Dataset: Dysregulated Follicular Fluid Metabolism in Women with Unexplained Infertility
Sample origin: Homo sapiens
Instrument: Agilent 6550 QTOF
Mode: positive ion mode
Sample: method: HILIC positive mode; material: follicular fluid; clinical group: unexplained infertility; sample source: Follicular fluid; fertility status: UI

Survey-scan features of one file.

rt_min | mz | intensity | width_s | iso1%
14.16 | 332.0921 | 3.5e3 | 44 | -
14.16 | 333.1773 | 1.6e3 | 36 | -
14.16 | 120.0468 | 1.4e3 | 36 | -
14.16 | 103.9541 | 1.4e3 | 39 | -
14.16 | 396.1774 | 1.3e3 | 32 | -
14.16 | 524.7972 | 1.2e3 | 40 | -
14.22 | 265.0831 | 2.3e3 | 15 | -
14.22 | 136.0385 | 2.0e3 | 79 | -
14.22 | 114.1077 | 1.5e3 | 147 | -
14.22 | 109.0749 | 1.2e3 | 69 | -
14.22 | 213.0661 | 1.2e3 | 19 | -
14.22 | 104.0692 | 1.1e3 | 37 | -
14.22 | 436.8625 | 9.9e2 | 24 | -
14.29 | 308.0885 | 4.8e3 | 81 | -
14.29 | 233.1109 | 2.8e3 | 23 | -
14.29 | 294.1493 | 2.0e3 | 168 | -
14.29 | 518.7859 | 1.8e3 | 39 | -
14.29 | 572.7943 | 1.5e3 | 39 | -
14.29 | 216.0859 | 1.5e3 | 26 | -
14.29 | 146.9785 | 1.5e3 | 25 | -
14.29 | 210.1322 | 1.4e3 | 23 | -
14.29 | 284.8857 | 1.1e3 | 51 | -
14.34 | 218.0995 | 7.6e3 | 24 | -
14.34 | 246.0946 | 7.5e3 | 23 | -
14.34 | 161.0435 | 2.5e3 | 132 | -
14.34 | 355.0714 | 2.3e3 | 23 | -
14.34 | 127.0479 | 1.4e3 | 39 | -
14.34 | 319.1610 | 1.3e3 | 26 | -
14.41 | 173.0897 | 4.7e3 | 35 | -
14.41 | 238.0673 | 3.5e3 | 23 | -
14.41 | 256.0789 | 3.3e3 | 16 | -
14.41 | 198.0756 | 2.9e3 | 48 | -
14.41 | 228.0867 | 2.8e3 | 23 | -
14.41 | 299.1472 | 2.7e3 | 409 | -
14.41 | 157.0776 | 1.3e3 | 45 | -
14.41 | 117.0720 | 1.2e3 | 28 | -
14.41 | 174.0844 | 1.1e3 | 19 | -
14.49 | 258.1065 | 7.1e3 | 35 | -
14.49 | 152.0696 | 2.9e3 | 438 | -
14.55 | 101.0698 | 5.6e3 | 28 | -
14.55 | 242.0638 | 4.8e3 | 24 | -
14.55 | 241.0800 | 4.6e3 | 24 | -
14.55 | 231.0931 | 1.8e3 | 27 | -
14.55 | 434.0198 | 1.6e3 | 15 | -
14.55 | 335.1032 | 1.4e3 | 66 | -
14.60 | 439.2179 | 7.7e3 | 397 | -
14.60 | 320.0796 | 6.3e3 | 24 | -
14.60 | 305.1436 | 4.9e3 | 27 | -
14.60 | 406.1523 | 4.1e3 | 234 | -
14.60 | 168.0644 | 4.0e3 | 24 | -
14.60 | 222.0769 | 4.0e3 | 40 | -
14.60 | 342.0618 | 3.7e3 | 24 | -
14.60 | 440.0344 | 2.2e3 | 20 | -
14.60 | 140.0677 | 2.1e3 | 289 | -
14.60 | 333.1810 | 1.7e3 | 31 | -
14.60 | 290.1192 | 1.6e3 | 123 | -
14.60 | 339.1547 | 1.5e3 | 35 | -
14.60 | 462.0189 | 1.4e3 | 20 | -
14.60 | 312.1968 | 1.3e3 | 66 | -
14.60 | 383.1958 | 1.3e3 | 74 | -
14.69 | 393.2122 | 5.6e3 | 389 | -
14.69 | 523.2858 | 3.7e3 | 271 | -
14.69 | 338.0808 | 3.4e3 | 27 | -
14.69 | 508.2756 | 2.5e3 | 393 | -
14.69 | 434.2393 | 2.2e3 | 284 | -
14.69 | 298.1769 | 2.2e3 | 109 | -
14.69 | 506.2614 | 2.1e3 | 278 | -
14.69 | 436.2530 | 2.0e3 | 258 | -
14.69 | 495.2874 | 1.9e3 | 28 | -
14.69 | 509.3050 | 1.9e3 | 117 | -
14.69 | 579.3129 | 1.8e3 | 126 | -
14.69 | 459.1808 | 1.6e3 | 124 | -
14.69 | 566.2991 | 1.5e3 | 119 | -
14.69 | 505.2748 | 1.5e3 | 124 | -
14.69 | 606.3235 | 1.4e3 | 21 | -
14.69 | 370.2175 | 1.4e3 | 35 | -
14.69 | 622.3184 | 1.3e3 | 32 | -
14.69 | 273.1213 | 1.2e3 | 27 | -
14.74 | 468.2447 | 8.3e3 | 284 | -
14.74 | 440.2454 | 5.2e3 | 45 | 38
14.74 | 482.2594 | 4.4e3 | 401 | -
14.74 | 454.2637 | 4.3e3 | 43 | -
14.74 | 539.2822 | 4.3e3 | 246 | 31
14.74 | 305.9629 | 3.4e3 | 32 | -
14.74 | 407.2263 | 3.3e3 | 384 | -
14.74 | 551.2812 | 3.2e3 | 144 | -
14.74 | 192.0224 | 3.1e3 | 27 | -
14.74 | 610.3138 | 2.9e3 | 57 | -
14.74 | 381.9573 | 2.9e3 | 29 | -
14.74 | 511.2840 | 2.9e3 | 52 | -
14.74 | 314.0800 | 2.8e3 | 27 | -
14.74 | 208.0603 | 2.8e3 | 59 | -
14.74 | 381.2124 | 2.7e3 | 143 | -
14.74 | 608.3375 | 2.4e3 | 51 | -
14.74 | 387.1393 | 2.3e3 | 27 | -
14.74 | 395.1950 | 2.3e3 | 320 | -
14.74 | 409.2419 | 2.3e3 | 221 | -
14.74 | 291.0679 | 2.3e3 | 64 | -
14.74 | 438.2374 | 2.1e3 | 397 | -
14.74 | 594.3227 | 2.1e3 | 48 | -
14.74 | 283.9813 | 2.0e3 | 24 | -
14.74 | 408.2027 | 1.9e3 | 60 | -
14.74 | 521.2718 | 1.9e3 | 230 | -
14.74 | 493.2759 | 1.8e3 | 43 | -
14.74 | 519.2912 | 1.6e3 | 190 | -
14.74 | 596.3363 | 1.5e3 | 32 | -
14.74 | 566.3242 | 1.5e3 | 16 | -
14.74 | 310.1816 | 1.4e3 | 29 | -
14.74 | 191.0350 | 1.2e3 | 24 | -
14.74 | 585.2638 | 1.2e3 | 24 | -
14.74 | 376.2243 | 1.2e3 | 28 | -
14.74 | 581.2924 | 1.1e3 | 40 | -
14.74 | 470.2463 | 1.1e3 | 47 | -
14.74 | 449.2016 | 1.1e3 | 27 | -
14.74 | 327.9444 | 1.0e3 | 19 | -
14.81 | 452.2486 | 6.4e3 | 138 | -
14.81 | 411.2229 | 5.8e3 | 405 | -
14.81 | 366.2008 | 4.6e3 | 410 | -
14.81 | 419.1916 | 4.5e3 | 411 | -
14.81 | 131.0318 | 4.3e3 | 29 | -
14.81 | 383.2291 | 4.1e3 | 31 | -
14.81 | 537.3007 | 3.9e3 | 159 | 30
14.81 | 464.2491 | 3.4e3 | 393 | -
14.81 | 403.9389 | 3.3e3 | 29 | -
14.81 | 425.9203 | 2.6e3 | 32 | -
14.81 | 458.1761 | 2.4e3 | 29 | -
14.81 | 535.2863 | 2.3e3 | 183 | -
14.81 | 248.0926 | 2.3e3 | 24 | -
14.81 | 334.1399 | 2.1e3 | 401 | -
14.81 | 453.2421 | 2.1e3 | 340 | -
14.81 | 582.3219 | 1.9e3 | 37 | -
14.81 | 289.9860 | 1.8e3 | 16 | -
14.81 | 370.1865 | 1.6e3 | 40 | -
14.81 | 391.2300 | 1.6e3 | 31 | -
14.81 | 509.2732 | 1.5e3 | 171 | -
14.81 | 410.2366 | 1.5e3 | 45 | -
14.81 | 501.9148 | 1.4e3 | 19 | -
14.81 | 118.0635 | 1.4e3 | 128 | -
14.81 | 549.2999 | 1.4e3 | 88 | -
14.81 | 523.8962 | 1.4e3 | 19 | -
14.81 | 493.2459 | 1.4e3 | 83 | -
14.81 | 160.1308 | 1.2e3 | 29 | -
14.81 | 384.2258 | 1.2e3 | 31 | -
14.81 | 389.1803 | 1.1e3 | 48 | -
14.86 | 346.1409 | 5.8e3 | 102 | 34
14.86 | 466.2644 | 5.0e3 | 274 | 33
14.86 | 565.2966 | 3.8e3 | 267 | -
14.86 | 306.1153 | 3.0e3 | 29 | -
14.86 | 525.3003 | 3.0e3 | 36 | -
14.86 | 307.1288 | 2.2e3 | 340 | -
14.86 | 478.2629 | 2.2e3 | 235 | -
14.86 | 325.1412 | 2.1e3 | 218 | -
14.86 | 261.0870 | 2.0e3 | 111 | -
14.86 | 547.2858 | 1.9e3 | 394 | -
14.86 | 449.2460 | 1.4e3 | 52 | -
14.86 | 345.1633 | 1.4e3 | 52 | -
14.86 | 370.2028 | 1.3e3 | 37 | -
14.86 | 399.2067 | 1.3e3 | 101 | -
14.86 | 551.3140 | 1.3e3 | 37 | -
14.86 | 621.8707 | 1.1e3 | 24 | -
14.95 | 424.2260 | 4.8e3 | 397 | -
14.95 | 324.1254 | 2.5e3 | 32 | -
14.95 | 239.1448 | 1.5e3 | 137 | -
14.95 | 417.2117 | 1.5e3 | 160 | -
14.95 | 384.1293 | 1.5e3 | 20 | -
14.95 | 427.2122 | 1.4e3 | 40 | -
15.00 | 353.1894 | 4.9e3 | 402 | -
15.00 | 420.1585 | 2.7e3 | 25 | -
15.00 | 338.8861 | 2.2e3 | 210 | -
15.00 | 273.1006 | 2.1e3 | 29 | -
15.00 | 396.2195 | 1.9e3 | 123 | -
15.00 | 341.1885 | 1.5e3 | 328 | -
15.08 | 362.1703 | 5.9e3 | 364 | -
15.08 | 402.1557 | 1.3e3 | 30 | -
15.08 | 227.1193 | 1.1e3 | 31 | -
15.14 | 188.0533 | 7.3e3 | 25 | -
15.14 | 262.0995 | 4.3e3 | 25 | -
15.14 | 142.0483 | 3.1e3 | 28 | -
15.14 | 478.2293 | 2.7e3 | 401 | -
15.14 | 106.0488 | 2.6e3 | 25 | -
15.14 | 252.0852 | 2.3e3 | 79 | -
15.14 | 133.0594 | 2.1e3 | 17 | -
15.14 | 178.0239 | 1.7e3 | 171 | -
15.22 | 349.2112 | 2.4e3 | 397 | -
15.22 | 107.0482 | 1.6e3 | 115 | -
15.22 | 397.1433 | 1.5e3 | 64 | -
15.22 | 497.2562 | 1.4e3 | 88 | -
15.22 | 331.1466 | 1.4e3 | 135 | -
15.22 | 165.0548 | 1.4e3 | 20 | -
15.22 | 690.8619 | 1.1e3 | 83 | -
15.28 | 266.1185 | 5.1e3 | 29 | -
15.28 | 176.1037 | 4.7e3 | 39 | -
15.28 | 394.2021 | 2.7e3 | 360 | -
15.28 | 594.7753 | 2.0e3 | 172 | -
15.28 | 201.0414 | 1.7e3 | 88 | -
15.28 | 156.1104 | 1.1e3 | 65 | -
15.28 | 237.0306 | 1.1e3 | 21 | -
15.36 | 323.1060 | 6.9e3 | 35 | -
15.36 | 112.0459 | 5.0e3 | 413 | -
15.36 | 295.1640 | 2.4e3 | 372 | -
